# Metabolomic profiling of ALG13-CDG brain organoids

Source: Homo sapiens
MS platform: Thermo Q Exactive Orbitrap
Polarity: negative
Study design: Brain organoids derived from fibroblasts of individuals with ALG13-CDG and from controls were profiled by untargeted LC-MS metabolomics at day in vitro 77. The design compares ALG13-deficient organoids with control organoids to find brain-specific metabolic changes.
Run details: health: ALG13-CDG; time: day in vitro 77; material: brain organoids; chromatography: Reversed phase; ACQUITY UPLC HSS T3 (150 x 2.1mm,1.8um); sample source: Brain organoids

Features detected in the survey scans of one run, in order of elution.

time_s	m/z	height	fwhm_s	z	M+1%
788	117.019	8.0e6	13	-	-
788	189.041	6.5e5	10	-	-
789	274.166	8.3e5	66	-	-
790	242.140	5.0e5	98	-	-
790	117.056	1.7e7	7	1	6
791	150.056	8.4e5	280	-	-
793	130.944	1.1e7	11	-	-
794	112.986	1.0e7	12	-	-
796	117.056	1.3e7	6	-	-
796	172.062	1.7e6	11	1	7
796	158.893	5.8e5	5	-	-
797	275.088	6.1e5	22	-	-
798	199.023	2.9e6	14	1	9
798	257.028	5.7e5	10	-	-
798	216.945	5.5e5	14	-	-
799	73.030	4.4e6	14	1	4
799	99.009	2.9e6	16	1	4
799	250.039	1.6e6	10	1	9
799	139.001	9.8e5	13	-	-
799	158.893	5.4e5	5	-	-
800	221.004	7.6e5	14	-	-
801	155.002	5.9e6	2	-	-
801	133.014	4.6e6	25	-	-
802	200.039	7.0e5	12	-	-
802	118.927	5.1e5	8	-	-
802	226.979	2.7e6	10	1	4
802	87.044	2.2e6	2	-	-
802	174.986	1.3e6	14	-	-
803	261.073	1.9e6	18	-	-
803	231.012	8.5e5	10	-	-
803	252.994	5.6e5	7	-	-
804	212.075	1.3e7	27	-	-
804	252.088	8.9e5	11	-	-
804	213.911	5.2e5	13	-	-
804	194.989	1.6e6	13	-	-
805	133.014	4.9e6	3	-	-
805	212.911	4.4e6	14	-	-
805	119.035	4.5e6	4	-	-
805	117.022	8.8e5	5	-	-
806	247.057	2.1e6	17	1	10
806	611.146	1.8e6	13	1	22
808	147.030	3.3e6	20	-	-
808	119.035	4.8e6	8	-	-
809	212.075	1.3e7	4	-	-
809	172.098	3.2e6	150	1	10
811	116.929	1.7e7	7	-	-
811	258.207	5.8e5	62	-	-
812	130.944	1.1e7	5	-	-
812	133.014	9.0e6	8	-	-
813	115.040	8.0e6	10	-	-
814	133.014	1.2e7	2	-	-
815	78.959	1.3e6	90	-	-
815	158.893	5.9e5	17	-	-
816	113.022	1.4e6	146	-	-
817	130.944	1.1e7	3	-	-
817	155.002	6.9e6	39	-	-
817	96.970	6.6e6	42	-	-
817	196.013	1.2e6	14	-	-
817	175.036	6.1e6	11	1	5
817	132.030	3.8e6	12	1	5
817	210.029	2.8e6	14	1	6
819	145.087	2.9e6	38	1	7
819	236.023	1.4e6	13	-	-
819	99.007	6.4e5	99	-	-
820	147.030	1.2e7	6	-	-
820	190.055	8.9e6	9	1	7
820	188.093	8.0e5	25	-	-
820	125.025	6.2e5	13	-	-
820	130.944	9.8e6	4	-	-
822	232.010	6.1e5	14	-	-
823	212.075	1.3e7	23	-	-
823	536.070	6.4e5	10	1	20
823	228.197	5.9e5	55	-	-
824	115.004	4.0e6	6	-	-
824	141.056	1.0e6	8	-	-
826	161.046	8.5e6	3	-	-
826	131.035	3.3e6	19	1	5
827	143.071	1.6e6	96	-	-
827	119.035	5.0e6	19	-	-
828	115.004	1.2e7	4	-	-
830	71.014	7.0e5	5	-	-
831	135.019	3.4e6	15	-	-
831	215.017	2.2e6	14	1	8
831	236.999	7.0e5	13	-	-
831	289.017	5.0e5	12	-	-
833	99.045	3.4e6	13	1	6
833	243.049	1.8e6	11	1	13
833	129.020	1.2e7	10	-	-
833	174.041	6.6e6	2	-	-
833	71.014	9.7e5	5	-	-
833	183.028	7.6e5	15	-	-
833	323.098	5.2e5	7	-	-
834	179.035	5.0e5	22	-	-
834	613.141	4.5e6	9	1	23
834	169.012	2.2e6	20	1	7
834	161.042	6.8e5	12	-	-
835	130.023	8.1e5	14	-	-
835	154.996	5.3e5	15	-	-
835	85.030	8.8e5	44	-	-
837	129.020	1.5e7	7	-	-
